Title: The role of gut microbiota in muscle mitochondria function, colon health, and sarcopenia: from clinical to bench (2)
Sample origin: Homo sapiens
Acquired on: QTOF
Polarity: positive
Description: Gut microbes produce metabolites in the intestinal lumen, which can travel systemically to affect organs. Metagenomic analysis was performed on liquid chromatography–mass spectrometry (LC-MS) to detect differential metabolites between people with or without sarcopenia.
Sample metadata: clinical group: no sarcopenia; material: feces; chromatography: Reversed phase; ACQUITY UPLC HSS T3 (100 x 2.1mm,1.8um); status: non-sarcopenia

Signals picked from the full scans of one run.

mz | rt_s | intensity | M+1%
86.1 | 144 | 2.3e3 | -
231.2 | 144 | 5.8e3 | 11
146.1 | 144 | 1.7e3 | -
200.0 | 146 | 1.2e4 | 7
154.0 | 146 | 8.1e3 | 6
455.1 | 146 | 1.6e3 | -
271.1 | 147 | 1.1e4 | 11
293.1 | 147 | 7.0e3 | 13
309.0 | 147 | 2.2e3 | -
181.1 | 148 | 2.1e3 | -
312.2 | 150 | 8.1e3 | 16
160.1 | 150 | 2.4e3 | -
466.2 | 150 | 2.4e3 | 22
412.3 | 150 | 1.9e3 | -
99.0 | 151 | 4.3e4 | -
923.0 | 153 | 1.5e4 | -
265.2 | 153 | 2.5e3 | 18
922.0 | 157 | 1.5e5 | -
245.2 | 157 | 4.2e3 | 15
159.0 | 158 | 2.2e3 | -
254.2 | 159 | 2.4e3 | 18
305.2 | 160 | 8.3e4 | 7
300.2 | 160 | 4.9e4 | 7
283.2 | 160 | 3.6e4 | 8
321.1 | 160 | 6.4e3 | 13
319.2 | 160 | 2.9e3 | 17
295.2 | 161 | 1.8e3 | 24
272.2 | 162 | 2.1e4 | 11
201.2 | 163 | 2.4e3 | -
244.1 | 165 | 8.3e3 | -
224.0 | 165 | 4.7e3 | -
314.2 | 165 | 3.8e3 | 14
259.0 | 165 | 3.0e3 | -
300.1 | 165 | 1.8e3 | -
245.2 | 166 | 6.0e3 | 14
114.1 | 166 | 3.0e3 | -
314.2 | 167 | 4.1e3 | 18
310.1 | 168 | 3.5e3 | 19
298.1 | 168 | 2.6e3 | -
144.1 | 168 | 2.2e3 | -
238.2 | 169 | 5.3e3 | 15
256.2 | 170 | 1.1e6 | 11
157.0 | 170 | 2.5e3 | -
99.0 | 172 | 3.5e4 | -
344.2 | 173 | 5.0e4 | 9
349.2 | 173 | 3.6e4 | 9
327.2 | 173 | 9.7e3 | 12
365.2 | 173 | 4.2e3 | 13
99.0 | 175 | 3.4e4 | -
234.1 | 176 | 4.1e3 | 13
160.1 | 176 | 3.5e3 | 11
159.0 | 176 | 1.8e3 | -
245.2 | 180 | 4.2e3 | 16
99.0 | 181 | 3.1e4 | -
110.1 | 182 | 1.1e4 | 6
185.1 | 182 | 2.7e3 | -
82.1 | 182 | 2.1e3 | -
203.0 | 183 | 2.8e3 | -
203.0 | 184 | 8.0e3 | -
277.0 | 184 | 3.1e3 | 27
229.1 | 184 | 2.2e3 | -
221.0 | 184 | 1.7e3 | -
388.3 | 185 | 3.7e4 | 9
393.2 | 185 | 2.1e4 | 13
231.1 | 185 | 2.8e3 | 20
371.2 | 185 | 2.6e3 | 21
409.2 | 185 | 2.5e3 | -
503.2 | 187 | 2.9e3 | 23
99.0 | 187 | 3.0e4 | -
157.0 | 187 | 2.3e3 | -
159.0 | 189 | 2.0e3 | -
99.0 | 190 | 3.1e4 | -
262.1 | 193 | 2.0e3 | -
340.3 | 193 | 1.9e3 | 22
99.0 | 194 | 3.0e4 | -
432.3 | 195 | 2.0e4 | 15
437.2 | 195 | 8.2e3 | 15
258.2 | 196 | 6.6e3 | 12
157.0 | 197 | 2.3e3 | -
282.2 | 197 | 2.0e3 | 15
343.1 | 198 | 9.5e3 | 10
191.1 | 198 | 4.9e3 | -
321.1 | 198 | 1.9e3 | -
235.2 | 199 | 9.3e5 | 13
86.1 | 199 | 4.3e4 | 4
257.2 | 199 | 3.4e3 | -
476.3 | 203 | 1.5e4 | 15
481.3 | 203 | 5.2e3 | 19
99.0 | 204 | 2.8e4 | -
232.1 | 207 | 1.7e3 | -
560.3 | 208 | 2.6e3 | 25
565.3 | 208 | 1.8e3 | -
427.2 | 209 | 2.3e3 | 19
520.3 | 211 | 1.1e4 | 15
525.3 | 211 | 3.7e3 | 17
604.4 | 215 | 4.4e3 | 25
609.3 | 215 | 2.4e3 | 25
564.4 | 218 | 8.5e3 | 20
569.3 | 218 | 2.9e3 | 25
355.1 | 220 | 3.0e3 | 20
648.4 | 221 | 7.2e3 | 22
348.1 | 221 | 3.1e3 | 17
653.3 | 221 | 2.8e3 | 31
608.4 | 224 | 7.9e3 | 19
613.3 | 224 | 2.6e3 | 22
922.0 | 225 | 1.2e5 | -
692.4 | 227 | 7.0e3 | 26
697.4 | 227 | 3.1e3 | 26
157.0 | 227 | 1.7e3 | -
922.0 | 228 | 1.2e5 | -
99.0 | 229 | 2.2e4 | -
652.4 | 230 | 5.7e3 | 22
657.4 | 230 | 2.0e3 | 27
303.2 | 230 | 2.9e3 | 20
736.4 | 232 | 6.8e3 | 26
741.4 | 232 | 2.5e3 | 30
205.1 | 235 | 6.0e3 | -
696.4 | 235 | 4.0e3 | 30
357.1 | 236 | 6.2e4 | 10
205.1 | 236 | 2.3e4 | -
335.2 | 236 | 1.4e4 | 12
317.2 | 236 | 6.7e3 | 14
373.1 | 236 | 3.2e3 | 16
780.5 | 237 | 4.4e3 | 29
785.4 | 237 | 2.1e3 | 36
401.7 | 237 | 1.7e3 | -
99.0 | 239 | 1.9e4 | -
740.5 | 240 | 2.9e3 | 32
99.0 | 242 | 1.9e4 | -
824.5 | 242 | 4.0e3 | 28
784.5 | 244 | 1.7e3 | 28
146.1 | 245 | 1.3e4 | 10
130.1 | 245 | 3.1e3 | -
359.2 | 246 | 2.7e3 | 16
445.8 | 246 | 1.6e3 | -
868.5 | 246 | 2.2e3 | 40
182.1 | 246 | 1.9e3 | -
243.1 | 247 | 3.2e3 | -
337.2 | 248 | 1.6e3 | 20
465.3 | 250 | 1.7e3 | -
467.8 | 250 | 1.6e3 | -
606.4 | 250 | 1.7e3 | 29
628.4 | 253 | 2.5e3 | 21
630.9 | 253 | 2.1e3 | 23
650.4 | 256 | 3.0e3 | 24
650.9 | 256 | 2.2e3 | -
653.4 | 256 | 1.8e3 | -
652.9 | 256 | 2.7e3 | 25
163.1 | 257 | 2.5e3 | -
218.2 | 257 | 1.3e4 | 11
674.9 | 258 | 3.2e3 | 29
672.4 | 258 | 3.7e3 | 25
672.9 | 258 | 2.4e3 | 14
675.4 | 258 | 2.3e3 | -
696.9 | 260 | 3.9e3 | 22
694.4 | 260 | 3.6e3 | 25
89.1 | 261 | 4.2e3 | -
694.9 | 261 | 2.6e3 | -
697.4 | 261 | 2.3e3 | -
185.1 | 261 | 7.1e4 | 6
163.1 | 261 | 1.3e4 | 8
107.1 | 261 | 4.7e3 | -
261.1 | 261 | 3.2e3 | 11
716.4 | 263 | 4.5e3 | 26
718.9 | 263 | 3.9e3 | 25
716.9 | 263 | 3.1e3 | -
719.4 | 263 | 2.7e3 | 16
262.2 | 264 | 3.1e3 | 15
740.9 | 265 | 3.9e3 | 27
741.4 | 265 | 2.6e3 | -
281.0 | 265 | 6.7e3 | 11
738.4 | 265 | 4.2e3 | 31
738.9 | 265 | 3.2e3 | 14
761.0 | 267 | 2.8e3 | 13
760.5 | 267 | 4.1e3 | 30
762.9 | 267 | 3.2e3 | 37
763.4 | 267 | 2.5e3 | 15
99.0 | 268 | 1.6e4 | -
237.2 | 269 | 1.0e5 | 8
178.1 | 269 | 2.6e4 | 8
259.1 | 269 | 1.2e4 | 11
473.3 | 269 | 1.2e4 | 22
177.1 | 269 | 1.1e4 | -
783.0 | 269 | 2.2e3 | 21
785.5 | 269 | 2.0e3 | 17
220.1 | 269 | 1.8e3 | -
782.5 | 269 | 3.6e3 | 30
785.0 | 269 | 2.7e3 | 35
236.1 | 269 | 2.3e3 | -
804.5 | 271 | 2.8e3 | 36
807.0 | 271 | 2.2e3 | 37
807.5 | 271 | 2.1e3 | -
805.0 | 271 | 2.1e3 | 21
826.5 | 273 | 2.1e3 | 37
371.2 | 273 | 1.1e4 | 13
418.2 | 273 | 1.0e4 | 21
219.1 | 273 | 3.7e3 | -
349.2 | 273 | 2.2e3 | -
827.0 | 273 | 1.8e3 | -
829.0 | 273 | 1.7e3 | 42
